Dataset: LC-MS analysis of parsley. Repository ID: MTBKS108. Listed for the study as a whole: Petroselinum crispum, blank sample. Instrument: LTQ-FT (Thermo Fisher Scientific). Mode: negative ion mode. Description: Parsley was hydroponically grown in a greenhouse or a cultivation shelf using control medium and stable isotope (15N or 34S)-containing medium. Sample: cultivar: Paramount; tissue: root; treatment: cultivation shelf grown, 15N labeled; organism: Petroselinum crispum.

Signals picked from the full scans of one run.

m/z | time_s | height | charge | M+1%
579.0605 | 871 | 1.8e4 | - | -
375.0204 | 871 | 1.8e4 | - | -
674.8913 | 871 | 1.4e4 | - | -
373.0045 | 871 | 1.3e4 | - | -
451.8955 | 871 | 1.3e4 | - | -
1017.0078 | 871 | 1.1e4 | - | -
515.1252 | 873 | 2.7e4 | 1 | 18
154.9988 | 873 | 1.5e4 | - | -
227.0772 | 873 | 1.3e4 | - | -
191.0189 | 875 | 2.9e4 | - | -
541.0900 | 875 | 1.1e4 | 1 | 19
428.9710 | 877 | 6.9e4 | 1 | 12
628.9667 | 877 | 2.2e4 | 1 | 19
643.9220 | 877 | 1.3e4 | 1 | 64
639.0813 | 877 | 1.3e4 | - | -
414.9733 | 877 | 1.2e4 | - | -
771.0867 | 879 | 5.4e4 | 1 | 31
444.9344 | 879 | 1.3e4 | - | -
620.9979 | 881 | 4.1e4 | 1 | 24
781.1906 | 881 | 2.5e4 | 1 | 34
636.9619 | 881 | 1.2e4 | - | -
439.0761 | 884 | 5.8e4 | - | -
253.0928 | 888 | 2.1e4 | - | -
749.1203 | 888 | 1.4e4 | - | -
635.9535 | 890 | 2.7e4 | - | -
422.0056 | 890 | 1.8e4 | - | -
614.1800 | 890 | 1.4e4 | - | -
690.9513 | 890 | 1.2e4 | - | -
669.0589 | 890 | 1.2e4 | - | -
552.7651 | 890 | 1.1e4 | - | -
288.9869 | 892 | 2.8e4 | - | -
227.0772 | 892 | 1.7e4 | - | -
407.0045 | 897 | 4.2e4 | 1 | 14
192.0225 | 897 | 2.4e4 | 1 | 22
552.7741 | 897 | 1.2e4 | - | -
253.0928 | 901 | 4.1e4 | - | -
599.0314 | 901 | 2.0e4 | 1 | 24
405.0284 | 901 | 1.6e4 | - | -
510.9259 | 901 | 1.4e4 | - | -
690.9717 | 901 | 1.3e4 | - | -
695.1877 | 903 | 5.2e4 | 1 | 26
436.9655 | 903 | 1.8e4 | - | -
614.0323 | 903 | 1.4e4 | 1 | 46
778.0730 | 905 | 3.1e4 | - | -
971.1085 | 905 | 1.9e4 | 1 | 31
614.1739 | 905 | 1.3e4 | - | -
690.9366 | 905 | 1.3e4 | - | -
875.2509 | 907 | 1.7e4 | - | -
1105.2351 | 907 | 1.4e4 | 1 | 45
614.1647 | 907 | 1.3e4 | - | -
613.0290 | 909 | 6.5e4 | - | -
253.0929 | 909 | 4.6e4 | - | -
227.0771 | 909 | 1.3e4 | - | -
435.9579 | 911 | 4.5e4 | - | -
597.0426 | 911 | 1.4e4 | 1 | 30
877.2090 | 914 | 1.7e4 | 1 | 46
779.0805 | 916 | 2.2e4 | - | -
650.9848 | 919 | 3.4e4 | - | -
405.0285 | 919 | 1.6e4 | - | -
253.0929 | 926 | 6.4e4 | 1 | 10
227.0772 | 928 | 1.6e4 | - | -
362.9969 | 940 | 2.2e4 | - | -
227.0773 | 940 | 1.6e4 | - | -
586.0470 | 942 | 1.1e4 | 1 | 21
637.1831 | 958 | 1.3e4 | - | -
304.9915 | 973 | 1.6e4 | - | -
729.2301 | 983 | 1.8e4 | 1 | 22
454.9763 | 983 | 1.5e4 | 1 | 10
663.0709 | 983 | 1.3e4 | 1 | 28
341.1087 | 1010 | 3.2e4 | - | -
729.2298 | 1010 | 2.6e4 | 1 | 29
445.1197 | 1010 | 1.4e4 | - | -
227.0773 | 1013 | 1.4e4 | - | -
227.0772 | 1030 | 1.3e4 | - | -
259.0719 | 1040 | 4.8e4 | - | -
813.2639 | 1047 | 1.4e4 | 1 | 32
259.0719 | 1049 | 5.7e4 | 1 | 12
311.1112 | 1056 | 1.1e4 | 1 | 15
517.1407 | 1066 | 1.5e4 | 1 | 18
191.0191 | 1076 | 1.3e4 | 1 | 11
191.0198 | 1078 | 1.2e4 | 1 | 12
227.0772 | 1085 | 1.3e4 | - | -
471.1354 | 1090 | 2.0e4 | - | -
469.1690 | 1106 | 2.3e4 | - | -
227.0772 | 1113 | 1.3e4 | - | -
227.0772 | 1146 | 1.3e4 | 1 | 12
729.2295 | 1149 | 1.5e4 | 1 | 23
227.0773 | 1164 | 1.3e4 | - | -
473.1509 | 1169 | 1.3e4 | - | -
643.1724 | 1172 | 1.1e4 | 1 | 32
549.1672 | 1179 | 3.3e4 | 1 | 21
386.1383 | 1182 | 2.9e4 | 1 | 13
402.1252 | 1192 | 1.2e4 | 1 | 12
339.1295 | 1197 | 3.9e4 | 1 | 14
547.1880 | 1202 | 1.3e4 | 1 | 20
337.0775 | 1204 | 5.3e4 | - | -
605.1933 | 1204 | 5.2e4 | - | -
227.0772 | 1204 | 1.2e4 | - | -
797.2199 | 1206 | 6.2e4 | 1 | 24
529.1046 | 1206 | 5.7e4 | - | -
543.0679 | 1206 | 2.4e4 | - | -
695.1883 | 1206 | 1.9e4 | - | -
665.1783 | 1206 | 1.6e4 | - | -
861.1068 | 1209 | 6.5e4 | - | -
192.0226 | 1209 | 1.4e4 | - | -
959.6907 | 1209 | 1.3e4 | - | -
561.1997 | 1209 | 1.3e4 | - | -
395.0465 | 1211 | 5.6e4 | - | -
321.0722 | 1211 | 3.6e4 | - | -
843.1055 | 1211 | 1.9e4 | - | -
964.8363 | 1211 | 1.9e4 | - | -
517.7208 | 1211 | 1.8e4 | - | -
519.2148 | 1211 | 1.8e4 | - | -
614.7440 | 1211 | 1.7e4 | - | -
962.2566 | 1211 | 1.7e4 | - | -
562.9555 | 1211 | 1.7e4 | - | -
562.0762 | 1211 | 1.5e4 | - | -
612.6510 | 1211 | 1.5e4 | - | -
750.2110 | 1211 | 1.5e4 | - | -
967.4300 | 1211 | 1.5e4 | - | -
516.9771 | 1211 | 1.4e4 | - | -
747.0961 | 1211 | 1.2e4 | - | -
677.0264 | 1211 | 1.2e4 | - | -
560.3260 | 1211 | 1.1e4 | - | -
435.9579 | 1214 | 5.7e4 | 1 | 26
613.0286 | 1214 | 1.9e4 | 1 | 25
407.0045 | 1214 | 1.7e4 | 1 | 10
421.0023 | 1216 | 5.2e4 | 1 | 13
405.0284 | 1216 | 1.2e4 | - | -
523.1433 | 1216 | 1.1e4 | - | -
533.1356 | 1218 | 4.5e4 | 1 | 23
776.0944 | 1223 | 1.2e4 | 1 | 38
191.0199 | 1228 | 3.2e4 | - | -
584.0681 | 1232 | 1.7e4 | 1 | 29
427.1093 | 1239 | 3.3e4 | 1 | 15
227.0769 | 1239 | 1.1e4 | - | -
471.1356 | 1241 | 1.2e4 | 1 | 20
616.1299 | 1243 | 3.0e4 | - | -
725.2721 | 1243 | 1.6e4 | 1 | 30
429.1250 | 1245 | 2.5e4 | - | -
375.1063 | 1245 | 2.0e4 | 1 | 16
469.0966 | 1245 | 1.8e4 | - | -
473.1511 | 1247 | 2.8e4 | 1 | 18
487.1928 | 1247 | 1.2e4 | 1 | 16
545.2220 | 1249 | 3.7e4 | 1 | 21
501.1957 | 1249 | 2.4e4 | 1 | 22
517.1412 | 1255 | 1.4e4 | - | -
725.2356 | 1258 | 5.7e4 | 1 | 29
515.1749 | 1258 | 2.0e4 | 1 | 21
259.0720 | 1258 | 1.5e4 | - | -
253.0930 | 1260 | 6.9e4 | - | -
469.1583 | 1260 | 1.7e4 | 1 | 19
227.0774 | 1260 | 1.3e4 | - | -
891.2520 | 1260 | 1.3e4 | 1 | 30
553.1310 | 1260 | 1.2e4 | - | -
583.1156 | 1262 | 1.8e4 | 1 | 18
637.1654 | 1264 | 2.4e4 | 1 | 34
437.1065 | 1264 | 1.4e4 | 1 | 26
468.1724 | 1268 | 5.3e4 | 1 | 22
437.0970 | 1268 | 1.6e4 | - | -
592.0369 | 1270 | 2.2e4 | - | -
809.3066 | 1270 | 2.1e4 | 1 | 33
545.1317 | 1272 | 1.3e4 | 1 | 26
198.9886 | 1275 | 2.5e4 | 1 | 11
198.9879 | 1275 | 2.3e4 | 1 | 12
541.1047 | 1277 | 2.6e4 | 1 | 19
577.0816 | 1283 | 1.2e4 | - | -
403.1224 | 1292 | 1.4e4 | - | -
725.2718 | 1292 | 1.3e4 | 1 | 38
402.1253 | 1294 | 1.8e4 | - | -
469.0965 | 1296 | 1.6e4 | - | -
387.1142 | 1303 | 6.1e4 | - | -
527.1748 | 1315 | 3.8e4 | 1 | 21
459.1353 | 1354 | 1.7e4 | 1 | 17
415.1454 | 1385 | 3.3e4 | 1 | 16
402.1251 | 1403 | 1.4e4 | 1 | 15
253.0929 | 1403 | 1.3e4 | 1 | 14
369.1400 | 1420 | 2.8e4 | 1 | 18
429.1247 | 1420 | 2.1e4 | 1 | 13
501.1460 | 1423 | 1.1e4 | 1 | 16
459.1352 | 1431 | 2.3e4 | 1 | 16
527.1746 | 1438 | 1.3e4 | 1 | 21
415.1454 | 1454 | 1.4e4 | 1 | 17
455.1403 | 1457 | 1.8e4 | - | -
685.1824 | 1462 | 3.2e4 | 1 | 33
540.1005 | 1481 | 4.1e4 | - | -
482.0823 | 1481 | 2.8e4 | - | -
647.2037 | 1483 | 1.5e4 | - | -
253.0929 | 1487 | 1.3e4 | - | -
473.1872 | 1487 | 1.2e4 | - | -
669.2249 | 1489 | 1.9e4 | 1 | 28
727.2298 | 1491 | 2.6e4 | - | -
501.1825 | 1491 | 2.3e4 | 1 | 20
385.1226 | 1491 | 2.1e4 | - | -
487.1669 | 1491 | 1.9e4 | - | -
437.0970 | 1491 | 1.9e4 | 1 | 30
1120.3897 | 1491 | 1.6e4 | - | -
614.1856 | 1491 | 1.2e4 | - | -
732.1774 | 1493 | 6.5e4 | 1 | 29
375.1064 | 1493 | 6.3e4 | 1 | 17
403.1224 | 1493 | 5.2e4 | 1 | 14
385.1392 | 1493 | 4.5e4 | 1 | 18
385.1254 | 1493 | 3.2e4 | 1 | 23
679.2658 | 1493 | 2.8e4 | 1 | 36
1091.3802 | 1493 | 2.4e4 | 2 | 136
560.3248 | 1493 | 2.4e4 | - | -
950.3186 | 1493 | 2.3e4 | 2 | 58
481.1366 | 1493 | 2.2e4 | - | -
1122.3743 | 1493 | 1.9e4 | - | -
751.2411 | 1493 | 1.9e4 | 2 | 64
1125.8877 | 1493 | 1.6e4 | - | -
443.1408 | 1493 | 1.6e4 | - | -
845.0864 | 1493 | 1.6e4 | - | -
839.1712 | 1493 | 1.4e4 | - | -
559.4532 | 1493 | 1.4e4 | - | -
1381.8528 | 1493 | 1.4e4 | - | -
1354.0203 | 1493 | 1.3e4 | - | -
520.7183 | 1493 | 1.3e4 | - | -
780.2510 | 1493 | 1.3e4 | - | -
1261.4510 | 1493 | 1.3e4 | 2 | 121
1343.9014 | 1493 | 1.2e4 | - | -
450.5079 | 1493 | 1.1e4 | - | -
453.1223 | 1493 | 1.1e4 | - | -
562.5159 | 1493 | 1.1e4 | - | -
457.1562 | 1495 | 5.7e4 | 1 | 18
843.1057 | 1495 | 4.1e4 | - | -
964.8373 | 1495 | 4.1e4 | - | -
429.1249 | 1495 | 4.0e4 | 1 | 19
1247.4813 | 1495 | 4.0e4 | 2 | 96
562.9560 | 1495 | 3.7e4 | - | -
962.2559 | 1495 | 3.6e4 | - | -
517.7202 | 1495 | 3.6e4 | - | -
921.3104 | 1495 | 3.5e4 | 2 | 63
612.6507 | 1495 | 3.4e4 | - | -
519.2150 | 1495 | 3.4e4 | 1 | 29
614.7451 | 1495 | 3.3e4 | - | -
516.9759 | 1495 | 3.2e4 | - | -
967.4326 | 1495 | 3.1e4 | - | -
562.0762 | 1495 | 3.0e4 | - | -
750.2116 | 1495 | 2.9e4 | - | -
561.1992 | 1495 | 2.9e4 | - | -
959.6884 | 1495 | 2.9e4 | - | -
1120.6262 | 1495 | 2.6e4 | - | -
424.1461 | 1495 | 2.5e4 | - | -
1124.1286 | 1495 | 2.5e4 | - | -
677.0282 | 1495 | 2.4e4 | - | -
747.0947 | 1495 | 2.4e4 | - | -
1127.6534 | 1495 | 2.2e4 | - | -
614.1735 | 1495 | 2.0e4 | - | -
563.8385 | 1495 | 2.0e4 | - | -
610.5706 | 1495 | 2.0e4 | - | -
1072.3165 | 1495 | 2.0e4 | 1 | 42
675.7559 | 1495 | 2.0e4 | - | -
673.2261 | 1495 | 1.9e4 | - | -
518.4665 | 1495 | 1.9e4 | - | -
898.3179 | 1495 | 1.8e4 | 2 | 55
207.0868 | 1495 | 1.8e4 | - | -
690.9424 | 1495 | 1.8e4 | - | -
847.0771 | 1495 | 1.8e4 | - | -
1043.3629 | 1495 | 1.6e4 | - | -
552.7565 | 1495 | 1.6e4 | - | -
468.1723 | 1495 | 1.6e4 | - | -
518.8405 | 1495 | 1.6e4 | - | -
483.7250 | 1495 | 1.6e4 | - | -
613.6961 | 1495 | 1.5e4 | - | -
339.1241 | 1495 | 1.5e4 | - | -
846.0810 | 1495 | 1.4e4 | - | -
518.0930 | 1495 | 1.4e4 | - | -
479.8528 | 1495 | 1.4e4 | - | -
482.1041 | 1495 | 1.4e4 | - | -
966.1332 | 1495 | 1.4e4 | - | -
519.5900 | 1495 | 1.4e4 | 2 | 63
671.9683 | 1495 | 1.3e4 | - | -
615.7975 | 1495 | 1.3e4 | - | -
789.6483 | 1495 | 1.3e4 | - | -
480.4937 | 1495 | 1.3e4 | - | -
674.4887 | 1495 | 1.3e4 | - | -
1105.4936 | 1495 | 1.1e4 | - | -
841.1341 | 1495 | 1.1e4 | - | -
502.5075 | 1495 | 1.1e4 | - | -
751.7799 | 1495 | 1.1e4 | - | -
469.0966 | 1497 | 2.7e4 | - | -
207.0876 | 1497 | 2.1e4 | - | -
748.6499 | 1497 | 2.0e4 | - | -
437.1066 | 1497 | 2.0e4 | - | -
485.0600 | 1497 | 1.9e4 | - | -
539.1256 | 1497 | 1.8e4 | 1 | 21
787.2507 | 1497 | 1.8e4 | - | -
614.1518 | 1497 | 1.7e4 | - | -
703.2249 | 1497 | 1.7e4 | - | -
1348.9406 | 1497 | 1.2e4 | - | -
571.1470 | 1499 | 3.6e4 | 1 | 22
661.1832 | 1499 | 3.3e4 | - | -
715.2431 | 1499 | 1.4e4 | 1 | 39
545.2089 | 1501 | 1.7e4 | - | -
635.2405 | 1503 | 5.3e4 | 1 | 22
737.2713 | 1510 | 5.0e4 | 1 | 29
295.1033 | 1514 | 1.8e4 | - | -
795.2766 | 1519 | 1.8e4 | 1 | 29
427.2492 | 1525 | 1.8e4 | 1 | 24
383.1241 | 1527 | 2.2e4 | 1 | 17
421.0937 | 1537 | 5.1e4 | 1 | 17
567.1040 | 1544 | 1.2e4 | 1 | 18
482.0821 | 1557 | 3.2e4 | - | -
339.1295 | 1559 | 5.9e4 | 1 | 14
609.1519 | 1562 | 4.5e4 | 1 | 25
369.0956 | 1564 | 4.0e4 | - | -
537.1458 | 1564 | 2.3e4 | 1 | 23
469.1197 | 1564 | 1.5e4 | 1 | 20
425.1298 | 1564 | 1.5e4 | 1 | 18
295.1032 | 1566 | 2.9e4 | 1 | 14
551.1336 | 1573 | 1.2e4 | 1 | 30
875.2671 | 1575 | 2.1e4 | 1 | 43
795.2767 | 1575 | 2.1e4 | 1 | 34
429.1612 | 1583 | 1.2e4 | 1 | 19
237.0439 | 1590 | 1.8e4 | 1 | 10
517.1771 | 1598 | 3.1e4 | 1 | 19
349.0727 | 1601 | 1.4e4 | 1 | 13
481.0504 | 1603 | 2.1e4 | 1 | 14
535.1665 | 1613 | 2.5e4 | 1 | 22
461.1297 | 1616 | 4.7e4 | 1 | 18
609.1517 | 1618 | 5.4e4 | 1 | 21
369.0955 | 1618 | 4.9e4 | 1 | 18
429.1611 | 1621 | 2.4e4 | 1 | 14
537.1458 | 1624 | 3.5e4 | 1 | 22
237.0439 | 1629 | 1.3e4 | - | -
457.1560 | 1631 | 2.2e4 | 1 | 25
911.2886 | 1631 | 2.0e4 | 1 | 34
693.1909 | 1631 | 1.8e4 | 1 | 29
539.0688 | 1631 | 1.1e4 | 1 | 20
411.1505 | 1634 | 3.7e4 | 1 | 14
517.1772 | 1634 | 3.2e4 | 1 | 22
749.2350 | 1637 | 2.3e4 | 1 | 29
587.1826 | 1639 | 2.1e4 | 1 | 20
429.1611 | 1649 | 1.2e4 | - | -
939.2468 | 1652 | 2.3e4 | 1 | 39
449.1300 | 1652 | 1.2e4 | - | -
425.1299 | 1654 | 5.4e4 | 1 | 15
419.1194 | 1654 | 1.2e4 | 1 | 15
347.0983 | 1656 | 6.5e4 | 1 | 17
597.1131 | 1656 | 1.4e4 | 1 | 29
535.1667 | 1658 | 1.5e4 | 1 | 20
461.1300 | 1661 | 4.9e4 | 1 | 22
483.1850 | 1663 | 4.4e4 | 1 | 20
389.1219 | 1663 | 3.9e4 | - | -
597.2035 | 1663 | 3.0e4 | 1 | 30
487.1668 | 1663 | 2.3e4 | 1 | 23
391.1191 | 1663 | 1.3e4 | - | -
411.1508 | 1669 | 2.7e4 | 1 | 14
749.2357 | 1669 | 1.4e4 | 1 | 27
435.1143 | 1672 | 1.1e4 | - | -
542.2090 | 1685 | 2.3e4 | 1 | 19
777.2121 | 1685 | 1.2e4 | 1 | 26
483.1851 | 1687 | 6.4e4 | 1 | 19
389.1220 | 1687 | 6.1e4 | 1 | 12
417.1380 | 1687 | 4.6e4 | 1 | 18
487.1668 | 1687 | 3.7e4 | 1 | 19
753.3034 | 1687 | 3.3e4 | 1 | 34
587.1828 | 1687 | 3.2e4 | 1 | 28
573.2403 | 1687 | 2.4e4 | 1 | 23
760.2092 | 1687 | 2.3e4 | 1 | 32
543.2427 | 1687 | 2.0e4 | 1 | 22
519.2146 | 1687 | 1.8e4 | 1 | 24
483.1123 | 1687 | 1.7e4 | - | -
517.7213 | 1687 | 1.7e4 | - | -
562.9552 | 1687 | 1.6e4 | - | -
614.7435 | 1687 | 1.6e4 | - | -
612.6511 | 1687 | 1.5e4 | - | -
562.0763 | 1687 | 1.5e4 | - | -
516.9779 | 1687 | 1.4e4 | - | -
967.4288 | 1687 | 1.4e4 | - | -
1124.1283 | 1687 | 1.3e4 | - | -
750.2106 | 1687 | 1.3e4 | - | -
1120.6293 | 1687 | 1.3e4 | - | -
631.2456 | 1687 | 1.1e4 | 1 | 29
425.1300 | 1689 | 2.8e4 | 1 | 18
373.0445 | 1689 | 2.6e4 | 1 | 15
597.2038 | 1689 | 2.2e4 | 1 | 31
825.3240 | 1689 | 2.1e4 | 1 | 36
964.8358 | 1689 | 1.7e4 | - | -
962.2571 | 1689 | 1.7e4 | - | -
561.2005 | 1689 | 1.4e4 | - | -
499.0758 | 1689 | 1.3e4 | - | -
959.6917 | 1689 | 1.2e4 | - | -
677.0256 | 1689 | 1.1e4 | - | -
489.1249 | 1696 | 1.6e4 | 1 | 29
301.0927 | 1698 | 2.0e4 | 1 | 15
381.0496 | 1708 | 2.5e4 | 1 | 14
595.1879 | 1708 | 1.2e4 | 1 | 23
361.1140 | 1710 | 2.1e4 | 1 | 15
409.0446 | 1710 | 1.2e4 | - | -
597.1130 | 1710 | 1.2e4 | 1 | 20
249.0979 | 1713 | 6.1e4 | 1 | 14
433.1351 | 1713 | 3.5e4 | 1 | 20
429.1613 | 1713 | 2.6e4 | 1 | 16
593.1724 | 1713 | 1.3e4 | 1 | 19
675.2485 | 1715 | 3.9e4 | 1 | 25
381.1532 | 1715 | 2.9e4 | 1 | 15
609.2037 | 1715 | 2.8e4 | 1 | 31
617.2841 | 1718 | 4.5e4 | 1 | 27
